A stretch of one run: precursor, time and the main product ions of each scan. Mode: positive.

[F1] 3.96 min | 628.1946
73.048:2
149.043:1
207.030:4
223.062:25
241.074:3
266.999:15
281.051:16
297.081:8
341.017:15
355.069:81
371.101:100
389.113:3
429.088:15
445.118:32
577.131:1
593.158:9
611.167:7
628.194:85

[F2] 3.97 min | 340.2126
67.059:1
69.074:1
83.089:1
109.103:1
128.052:17
160.022:2
162.039:4
305.157:1
305.243:1
305.283:1
323.296:2
323.313:1
340.212:100

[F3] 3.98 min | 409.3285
57.071:1
71.087:4
113.133:4
114.135:2
149.023:99
150.025:45
167.033:16
168.035:9
261.153:3
262.149:5
279.157:7
280.162:13
377.365:1
391.054:2
391.279:3
391.352:3
392.288:100
409.327:89

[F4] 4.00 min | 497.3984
59.061:21
88.113:4
184.075:16
185.069:4
377.124:3
377.137:4
415.270:23
434.416:4
437.298:6
444.387:6
453.260:20
462.410:9
479.324:9
479.340:8
479.375:3
479.435:9
480.389:3
497.396:100

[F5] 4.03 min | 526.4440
88.113:21
184.076:6
326.963:8
375.256:8
403.029:16
413.271:22
415.035:10
419.068:7
459.383:9
473.433:21
477.387:7
491.100:16
491.436:26
508.386:6
509.400:6
509.426:17
509.457:6
526.439:100

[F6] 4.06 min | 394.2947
57.074:2
71.086:2
113.131:2
122.029:1
149.023:18
150.026:25
151.028:33
152.030:13
168.036:3
169.037:6
170.039:2
261.149:1
281.167:3
282.168:3
359.336:1
377.262:3
377.334:3
394.298:100

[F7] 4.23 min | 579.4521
279.228:2
301.140:86
515.467:1
526.481:3
543.473:2
544.488:3
561.486:6
562.492:16
579.459:100

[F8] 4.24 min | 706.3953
88.113:20
184.072:4
301.143:1
316.185:3
427.283:4
428.271:3
470.308:1
646.293:2
646.327:3
662.341:4
689.442:5
706.399:100

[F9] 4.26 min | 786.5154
59.063:5
184.072:18
396.289:1
701.408:1
726.349:1
726.397:2
751.262:1
768.551:9
784.098:1
786.517:100

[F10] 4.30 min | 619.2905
117.010:2
339.251:1
361.152:1
417.216:1
507.175:1
533.224:2
559.059:1
563.231:4
589.282:13
619.294:100

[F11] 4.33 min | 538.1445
190.999:1
207.031:36
209.011:2
223.063:100
225.043:3
281.051:82
297.080:12
299.061:19
326.966:1
415.033:3
503.106:11
521.116:50
538.143:44

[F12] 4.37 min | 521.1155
102.128:2
190.997:5
207.034:37
209.003:2
223.064:90
281.051:100
281.103:2
282.055:2
297.085:20
299.061:15
341.025:6
391.272:2
415.038:8
458.901:7
503.098:2
503.119:10
504.319:5
521.118:46

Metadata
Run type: pooled QC
Method: positive mode
Study: Metabolomics Workbench ST000753 - GNPS - Comparison of the metabolome and lipidome of wild type and mdx/mTR mice
